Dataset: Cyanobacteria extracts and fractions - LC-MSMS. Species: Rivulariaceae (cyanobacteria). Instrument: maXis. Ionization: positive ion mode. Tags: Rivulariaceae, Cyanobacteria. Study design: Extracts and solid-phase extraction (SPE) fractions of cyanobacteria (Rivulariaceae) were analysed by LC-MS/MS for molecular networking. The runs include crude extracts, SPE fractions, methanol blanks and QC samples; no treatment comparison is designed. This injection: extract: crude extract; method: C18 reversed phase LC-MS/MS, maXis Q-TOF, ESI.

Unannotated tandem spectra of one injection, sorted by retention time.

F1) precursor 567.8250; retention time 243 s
136.089	14
140.084	100
150.069	68
168.082	84
169.085	11
181.115	25
186.094	15
186.131	12
209.111	18
251.126	15
295.153	15
334.167	62
335.170	11
352.177	15
415.749	14
430.262	11
436.238	17
447.253	11
451.249	11
465.282	21
559.323	12
565.369	10

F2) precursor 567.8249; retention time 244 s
70.034	12
136.089	17
140.084	100
141.088	11
150.070	58
168.082	83
181.115	31
186.094	15
186.130	15
209.112	17
251.125	16
295.154	13
334.167	63
335.170	15
352.179	20
372.728	10
415.748	15
430.260	12
436.239	12
447.256	15
465.282	19
559.322	12

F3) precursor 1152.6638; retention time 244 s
140.084	23
168.082	62
209.112	14
223.128	12
251.125	17
334.167	100
335.171	20
386.201	46
387.203	11
408.245	16
436.239	81
437.242	22
447.255	9
519.279	33
632.365	49
633.368	22
681.398	9
699.410	30
700.411	12
949.547	13
1134.652	30
1135.654	22

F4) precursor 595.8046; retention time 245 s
114.066	5
140.084	5
142.064	13
150.069	8
168.082	5
170.077	5
197.111	5
215.103	6
227.986	8
229.985	4
274.131	5
308.150	16
334.167	4
376.712	9
377.217	4
421.239	6
444.709	3
503.249	100
503.750	54
504.252	18
504.751	5
595.803	21

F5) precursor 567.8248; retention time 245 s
70.034	14
136.089	17
140.084	100
150.070	51
168.082	82
169.085	9
181.115	28
186.094	12
186.131	11
209.112	13
251.125	15
334.167	59
335.170	12
352.179	16
372.729	10
415.748	12
436.240	15
447.257	12
451.252	11
465.281	20
465.787	10
559.321	13

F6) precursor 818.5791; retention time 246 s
86.067	2
114.066	21
115.069	1
142.064	96
143.067	9
196.116	28
197.119	3
227.160	30
228.163	4
255.157	40
256.160	6
340.251	63
341.254	13
342.256	2
368.246	2
453.339	100
454.343	28
455.346	4
566.427	97
567.429	36
568.432	7

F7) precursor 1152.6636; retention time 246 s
140.085	22
168.082	67
209.112	11
223.128	14
251.125	12
334.167	100
335.169	20
386.200	47
387.203	11
436.240	82
437.242	24
447.255	11
519.280	36
520.281	13
632.367	53
633.370	21
681.399	11
699.410	31
700.415	14
949.544	13
1134.651	40
1135.655	28

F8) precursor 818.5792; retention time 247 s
86.067	2
114.066	23
115.069	1
142.064	100
143.067	9
196.116	27
197.119	3
227.160	25
228.163	4
255.157	38
256.160	6
340.251	56
341.254	12
342.258	2
368.246	2
453.339	79
454.342	23
455.344	3
566.426	73
567.429	26
568.433	5

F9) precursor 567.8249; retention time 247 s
136.088	23
140.084	100
142.064	34
150.069	54
168.082	95
169.084	14
181.115	26
186.094	20
186.129	18
209.112	15
251.126	15
274.132	13
334.166	70
335.170	16
352.179	17
419.262	13
430.262	14
436.239	19
447.258	15
465.280	26
465.783	15
559.326	17

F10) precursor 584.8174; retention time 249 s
70.034	12
140.084	100
150.070	61
168.082	93
169.085	11
170.077	18
186.093	16
215.102	31
220.118	14
243.098	15
251.126	15
295.154	11
334.167	70
335.171	15
352.178	16
432.741	11
436.239	15
447.255	25
451.251	12
482.277	19
482.779	12
559.323	11

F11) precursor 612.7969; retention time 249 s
140.083	1
150.070	8
299.129	1
308.120	4
359.162	2
359.662	1
408.167	1
408.678	1
461.701	4
462.203	3
470.705	1
511.236	3
511.736	2
520.242	100
520.744	63
521.245	20
521.746	5
522.240	3
522.742	1
523.251	2
559.253	1
612.797	20

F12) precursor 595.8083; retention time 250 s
70.034	13
140.084	100
150.070	58
168.082	87
170.077	16
186.094	17
215.102	29
220.118	13
243.099	17
251.125	10
295.154	11
334.168	63
335.170	12
352.178	14
389.720	10
432.741	13
436.239	18
447.255	27
451.249	11
482.278	24
482.780	13
559.325	10

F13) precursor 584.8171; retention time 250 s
70.034	11
140.084	100
150.070	57
168.082	89
170.077	17
186.094	14
215.101	31
220.117	13
243.098	15
251.125	13
295.154	12
334.167	67
335.170	14
352.178	17
389.722	9
419.260	10
436.240	15
447.255	21
451.251	11
482.277	16
482.780	10
559.323	10

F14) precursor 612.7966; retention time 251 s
150.070	8
308.119	5
359.161	2
382.165	1
408.678	2
461.702	5
462.202	3
462.702	1
470.707	1
471.208	1
511.237	4
511.739	2
520.242	100
520.743	60
521.244	21
521.746	5
522.241	3
522.743	1
523.248	2
559.255	2
597.271	1
612.796	22

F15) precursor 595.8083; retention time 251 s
70.034	13
140.085	100
141.087	10
150.070	61
168.082	89
170.077	22
186.094	17
215.102	36
220.117	15
243.099	19
251.126	12
295.154	10
334.167	62
335.171	10
352.179	14
389.721	11
432.742	11
436.238	18
447.255	22
482.278	20
482.779	9
559.322	10

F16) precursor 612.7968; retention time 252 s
150.070	8
208.078	1
308.120	6
309.122	1
359.161	2
382.164	2
408.169	1
408.679	1
461.701	6
462.203	3
470.707	1
511.237	4
511.738	3
520.242	100
520.743	60
521.245	21
521.745	5
522.242	3
522.742	1
523.249	2
559.253	1
612.797	18

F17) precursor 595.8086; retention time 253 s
140.084	100
150.070	70
168.082	91
169.085	13
170.077	27
170.096	18
186.093	24
215.101	48
220.118	16
227.986	13
243.098	20
251.125	17
295.155	12
334.167	71
335.170	14
352.176	16
389.723	14
391.193	11
436.241	21
447.253	28
451.253	12
482.277	21

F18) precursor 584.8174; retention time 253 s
70.034	13
120.057	10
140.084	100
141.089	9
150.070	61
168.082	92
170.077	19
186.094	19
215.102	31
220.117	17
243.098	14
251.124	11
295.152	10
334.167	70
335.170	15
352.177	19
419.262	9
436.240	14
447.255	23
482.278	16
482.777	9
559.322	10

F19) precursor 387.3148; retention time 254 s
70.033	17
81.040	3
93.042	3
95.058	6
109.077	5
113.043	3
115.061	100
116.046	51
117.049	5
121.076	5
133.077	7
141.046	5
158.061	5
159.057	9
333.280	8
334.289	4
351.289	4
352.277	10
353.278	3
369.302	7
370.289	10
371.293	3

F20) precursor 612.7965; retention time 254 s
116.028	5
140.084	2
150.070	7
208.077	2
287.057	3
299.130	2
308.114	3
309.122	2
359.160	3
359.665	2
408.168	2
461.699	4
511.234	3
511.740	2
520.242	100
520.743	63
521.245	23
521.749	6
522.241	4
523.253	2
597.272	2
612.796	18

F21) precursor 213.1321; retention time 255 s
81.040	8
83.019	11
84.934	8
91.027	24
93.041	29
97.038	22
105.042	15
107.059	27
109.039	16
111.019	71
117.044	11
119.060	18
125.036	100
126.040	8
130.055	12
135.056	30
135.094	47
137.038	7
145.078	19
163.094	9
181.103	13
195.122	10

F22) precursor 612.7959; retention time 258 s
140.085	4
150.068	8
158.975	4
168.083	4
197.099	4
308.115	7
341.198	5
343.124	27
373.158	5
461.698	6
498.090	4
505.725	5
511.239	6
511.736	7
520.240	100
520.740	66
521.245	28
521.737	6
522.236	5
523.248	6
611.236	7
612.795	21

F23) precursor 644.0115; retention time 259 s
133.066	7
139.112	5
148.090	100
149.094	21
172.097	5
215.102	4
289.141	4
293.100	6
307.146	5
307.901	5
308.153	5
323.150	4
325.096	6
343.122	31
357.200	5
358.194	6
391.239	7
393.066	7
602.022	5
641.273	5
642.059	5
644.008	15

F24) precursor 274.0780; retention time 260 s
91.027	1
95.007	1
96.053	83
97.059	8
98.069	4
105.045	1
110.071	13
117.043	1
119.063	2
124.087	6
130.049	1
133.078	2
138.104	16
139.113	96
140.121	100
141.123	12
143.062	1
159.093	2
172.096	27
173.099	2
174.098	1
197.112	1

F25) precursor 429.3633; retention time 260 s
70.034	2
73.993	1
88.048	2
112.050	4
114.029	2
116.045	40
117.049	3
158.060	25
159.063	2
175.125	2
219.196	2
237.209	1
254.234	2
306.269	2
308.282	2
326.296	2
352.276	24
353.278	5
370.287	39
371.290	9
372.294	1
429.363	100

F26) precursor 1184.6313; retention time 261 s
140.084	17
150.071	15
168.081	44
334.167	79
335.167	13
408.240	11
420.183	22
421.185	8
436.237	48
437.244	12
447.256	9
519.279	32
520.274	7
632.364	32
633.367	8
733.380	11
983.529	6
1025.539	9
1026.539	13
1168.629	11
1169.630	7
1184.632	100

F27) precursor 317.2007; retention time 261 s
91.027	11
93.043	14
96.053	33
105.045	23
107.059	14
119.059	16
129.046	14
131.062	17
133.079	20
139.113	100
140.120	49
143.063	18
145.080	15
147.058	16
147.096	17
157.081	17
159.096	13
169.081	11
171.095	14
172.098	15
173.115	13
189.109	10

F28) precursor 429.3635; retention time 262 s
70.034	3
88.047	7
99.017	3
109.073	3
112.049	3
114.029	4
116.046	50
117.050	3
135.096	2
158.060	37
159.065	3
254.234	3
272.249	3
306.270	3
308.284	4
352.276	26
353.279	9
367.182	4
370.287	48
371.289	10
427.210	2
429.364	100

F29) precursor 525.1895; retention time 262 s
96.053	10
97.058	1
100.085	2
101.947	1
137.057	3
138.105	5
139.113	100
140.119	29
141.121	3
153.034	2
160.089	6
161.095	2
172.095	6
173.103	1
179.108	1
195.086	4
243.059	3
274.077	56
275.079	5
276.076	5
278.195	6
292.091	2

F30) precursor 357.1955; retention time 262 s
91.028	4
117.045	3
119.062	3
131.061	3
136.039	7
143.063	4
147.095	3
149.077	3
159.092	5
160.100	4
166.059	3
199.092	3
215.047	4
217.038	3
235.074	7
239.044	4
266.991	3
325.199	4
327.181	4
339.182	4
355.183	7
357.194	100

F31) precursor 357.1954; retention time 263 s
81.042	3
93.040	6
105.042	4
107.022	4
117.041	3
121.038	5
131.061	4
136.039	6
137.037	3
159.097	4
173.113	3
197.033	4
201.111	4
235.080	10
299.182	3
313.188	3
327.188	3
339.170	3
355.149	5
355.182	8
355.272	4
357.195	100

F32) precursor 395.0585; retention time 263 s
91.026	23
93.041	37
109.039	38
121.040	41
123.057	98
128.038	24
129.045	20
135.057	61
137.073	100
141.068	45
143.062	20
147.057	20
156.012	23
165.070	51
169.081	20
183.083	28
253.105	93
254.109	21
313.130	37
333.037	31
393.061	72
395.059	99

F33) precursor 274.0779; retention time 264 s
91.024	4
96.054	77
97.058	13
98.068	4
105.043	8
110.069	10
115.027	3
119.061	6
129.044	6
131.062	5
133.078	6
135.058	4
138.105	8
139.113	100
140.120	86
141.123	6
147.060	7
159.096	8
161.112	3
172.094	22
173.109	7
187.090	4

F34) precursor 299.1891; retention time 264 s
79.025	39
91.026	53
93.042	81
105.042	100
117.045	40
129.048	64
131.063	66
133.079	72
143.063	68
145.078	68
147.094	57
156.071	40
157.078	70
159.058	78
159.097	75
161.077	58
169.080	48
171.096	58
197.111	50
280.252	79
284.286	42
299.192	62

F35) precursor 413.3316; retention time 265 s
70.034	22
95.058	6
97.049	5
97.074	3
109.075	3
112.050	3
113.044	5
115.061	100
116.045	41
117.051	3
119.058	3
133.074	12
141.043	5
158.060	8
359.294	5
377.308	7
378.295	12
379.293	4
395.318	8
396.305	7
397.305	3
413.331	6

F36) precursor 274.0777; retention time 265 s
84.051	7
84.930	3
96.053	97
98.069	5
107.060	4
110.072	11
117.046	5
119.062	3
120.068	4
124.088	7
131.061	5
133.079	5
137.073	4
138.104	12
139.112	86
140.120	100
157.078	6
169.083	5
172.096	27
215.162	4

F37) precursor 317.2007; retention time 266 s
91.027	54
93.041	41
105.043	54
107.059	69
117.045	52
119.061	43
121.076	31
129.046	35
131.061	100
133.078	30
135.059	33
143.063	39
145.078	40
149.074	40
155.064	44
157.080	31
159.059	33
159.095	29
161.075	35
173.114	28
183.098	35
282.270	37

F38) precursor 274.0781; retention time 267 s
79.023	9
91.027	11
93.042	12
96.053	57
105.045	14
109.041	7
109.075	8
110.071	18
119.063	10
129.044	13
131.062	13
138.103	14
139.112	91
140.120	100
143.061	10
143.975	7
145.078	9
161.115	8
172.097	23
173.108	14
176.924	12
272.307	7

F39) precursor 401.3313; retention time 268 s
70.034	22
97.048	3
97.074	5
111.091	3
113.046	4
114.066	5
115.061	100
116.045	38
117.050	4
131.094	2
133.074	9
141.043	6
158.060	7
319.298	3
347.296	5
365.307	10
366.293	8
367.296	3
383.320	6
384.306	7
385.310	2
401.329	5

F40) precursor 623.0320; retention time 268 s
289.932	4
331.944	10
351.951	6
393.963	16
413.971	10
415.967	10
455.983	15
457.980	5
475.990	14
477.985	29
540.004	77
541.007	8
558.015	23
623.032	100

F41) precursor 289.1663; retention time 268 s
91.027	40
93.043	34
105.043	65
107.060	75
109.074	24
117.044	33
119.060	100
121.040	24
129.048	36
131.063	31
133.040	22
135.060	25
143.066	28
145.079	48
147.056	22
149.077	28
162.083	54
163.092	27
189.107	21
229.088	23
244.108	22
249.138	31

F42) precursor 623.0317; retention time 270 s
289.932	5
331.945	7
351.951	6
393.964	15
413.971	8
415.966	10
455.984	13
457.980	4
475.991	14
477.985	28
540.004	73
541.007	9
558.015	23
623.032	100

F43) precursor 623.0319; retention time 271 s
289.932	5
331.943	8
351.952	5
393.964	14
413.971	10
415.966	10
455.983	13
457.980	5
475.990	18
477.986	28
540.004	78
541.008	10
558.016	23
623.032	100

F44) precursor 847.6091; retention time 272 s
116.045	2
145.076	2
155.054	2
168.084	2
180.891	3
217.138	2
294.159	5
309.168	2
322.115	2
341.198	2
416.278	2
452.302	5
453.296	2
511.373	7
512.380	3
622.028	2
811.596	2
829.604	11
830.602	5
844.568	2
845.590	8
847.610	100

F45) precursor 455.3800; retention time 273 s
70.034	5
73.993	1
88.046	2
95.058	2
98.032	1
105.044	1
109.075	2
112.050	7
114.029	2
116.045	42
117.048	3
158.060	25
159.063	3
184.053	1
332.285	2
334.301	1
352.314	2
378.293	18
379.296	4
396.304	34
397.307	11
455.379	100

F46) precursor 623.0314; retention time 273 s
289.932	5
331.944	8
351.951	6
393.964	15
413.971	8
415.968	8
455.983	13
457.979	4
475.990	15
477.985	28
478.987	4
540.003	74
541.007	9
558.015	22
623.031	100

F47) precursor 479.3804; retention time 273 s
70.033	2
93.043	2
95.058	2
109.076	3
112.050	4
114.029	3
116.045	33
131.062	2
133.076	3
158.060	22
159.063	2
175.125	3
217.137	2
402.213	3
402.293	8
403.297	3
405.160	2
418.288	3
420.306	30
421.308	11
422.311	2
479.381	100

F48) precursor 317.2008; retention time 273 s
105.042	3
119.060	4
131.062	2
133.078	2
145.079	4
161.075	3
207.015	24
208.016	5
209.009	5
223.048	22
224.050	3
225.028	100
226.028	22
227.025	15
265.007	3
266.986	3
281.039	6
282.039	3
283.021	8
299.050	13
300.052	3
301.052	4

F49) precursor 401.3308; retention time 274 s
109.076	16
115.061	30
117.048	9
130.958	17
152.036	9
188.952	10
204.985	12
206.965	16
222.997	20
223.997	8
241.009	63
242.009	9
242.988	20
259.021	16
291.147	9
353.034	46
354.032	18
355.026	9
371.041	100
372.043	18
373.041	22
389.054	22

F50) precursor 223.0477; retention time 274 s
73.015	4
91.029	3
118.973	2
132.990	4
149.023	1
151.003	7
162.949	2
169.015	8
178.946	3
189.003	4
190.983	70
191.983	12
192.978	4
194.978	3
196.957	4
207.015	76
208.016	13
208.995	100
209.996	18
210.993	8
212.991	1
214.969	3

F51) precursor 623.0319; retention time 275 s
289.931	4
331.945	7
351.952	6
393.965	15
413.970	10
415.967	11
455.983	13
457.978	5
475.989	17
477.985	27
540.003	77
541.009	10
558.015	22
623.032	100

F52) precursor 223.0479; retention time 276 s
73.016	5
91.029	1
132.988	2
149.024	3
151.002	3
162.950	2
164.965	3
169.015	8
176.964	1
180.961	4
189.004	2
190.983	72
191.983	10
192.982	7
194.976	3
196.958	5
207.015	67
208.016	10
208.995	100
209.995	13
210.993	7
214.972	2

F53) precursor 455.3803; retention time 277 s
81.039	6
112.051	6
116.045	31
133.077	7
158.060	26
167.101	8
199.979	24
209.966	6
280.255	5
282.267	19
331.152	14
349.162	15
353.162	6
367.174	31
368.179	5
378.292	22
385.184	11
396.306	28
397.308	10
407.162	6
453.243	6
455.380	100

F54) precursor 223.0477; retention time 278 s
91.028	5
114.981	4
132.991	5
151.004	5
153.005	4
162.949	4
164.966	3
178.981	4
179.005	3
180.963	8
190.983	64
191.985	10
192.982	7
196.957	7
197.077	4
198.988	4
207.016	79
208.017	11
208.994	100
209.991	16
210.991	13
214.968	4

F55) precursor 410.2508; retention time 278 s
137.999	75
139.002	6
139.995	9
143.062	4
156.011	100
157.014	5
158.013	6
175.095	4
205.070	4
215.162	4
218.080	3
309.163	4
310.263	3
351.120	9
367.171	4
369.135	11
371.176	5
387.149	14
392.235	5
405.158	49
406.158	10
407.156	4

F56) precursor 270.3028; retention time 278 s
84.929	1
85.072	2
91.028	1
96.053	1
98.950	1
102.101	2
105.042	1
114.102	1
119.059	1
128.038	1
139.113	1
152.039	1
157.074	1
166.055	1
183.094	1
184.189	3
185.189	1
186.203	35
187.207	3
188.138	1
189.080	1
270.303	100

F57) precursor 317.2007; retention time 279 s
91.026	12
105.044	15
117.045	10
119.061	19
121.077	9
129.046	10
131.062	10
133.077	17
145.079	14
157.079	10
159.096	9
161.075	11
169.081	8
171.096	11
173.111	11
175.092	10
207.017	17
223.047	27
225.028	100
226.028	20
227.023	11
299.053	8

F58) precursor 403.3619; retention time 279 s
84.051	17
93.042	2
95.057	1
109.075	2
114.066	25
115.072	1
121.078	1
125.084	2
135.094	2
143.096	100
144.099	7
147.095	1
149.111	1
191.160	2
403.361	31

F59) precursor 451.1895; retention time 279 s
157.081	4
203.035	5
238.139	4
351.121	23
357.141	5
367.099	9
369.133	30
370.137	6
383.089	5
385.105	4
387.144	27
388.147	5
405.156	100
406.159	26
407.159	8
421.126	17
423.167	80
424.167	11
426.134	11
444.147	17
446.181	14
449.274	9

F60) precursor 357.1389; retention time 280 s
91.025	9
105.043	13
129.046	7
133.077	6
136.040	29
142.058	4
145.076	5
149.031	4
149.078	4
160.985	4
171.096	6
183.099	6
197.117	4
210.040	4
211.085	4
222.023	4
265.093	4
291.150	4
309.161	4
355.176	12
355.282	4
357.138	100

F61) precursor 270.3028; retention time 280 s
95.021	1
95.057	1
102.102	2
103.104	1
107.057	1
130.981	1
132.071	1
135.095	1
138.924	1
140.123	1
145.079	1
147.092	1
159.093	1
173.114	1
184.188	2
185.188	1
186.203	27
187.207	4
222.960	1
270.303	100

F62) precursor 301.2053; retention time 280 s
81.041	24
91.026	51
95.059	30
105.045	30
107.059	30
117.045	26
119.061	70
129.045	39
131.062	64
133.076	44
143.062	48
145.078	100
157.079	27
159.096	52
161.112	37
171.095	41
173.112	23
174.119	22
187.126	24
195.101	28
252.252	22
282.267	39

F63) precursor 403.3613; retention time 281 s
79.025	3
81.040	5
84.052	15
95.058	7
105.044	5
107.060	4
109.075	7
114.066	43
121.080	4
131.094	20
135.094	4
143.096	100
144.098	10
149.110	3
150.114	3
163.128	6
191.162	16
203.165	4
217.181	5
273.246	3
315.132	4
403.361	21
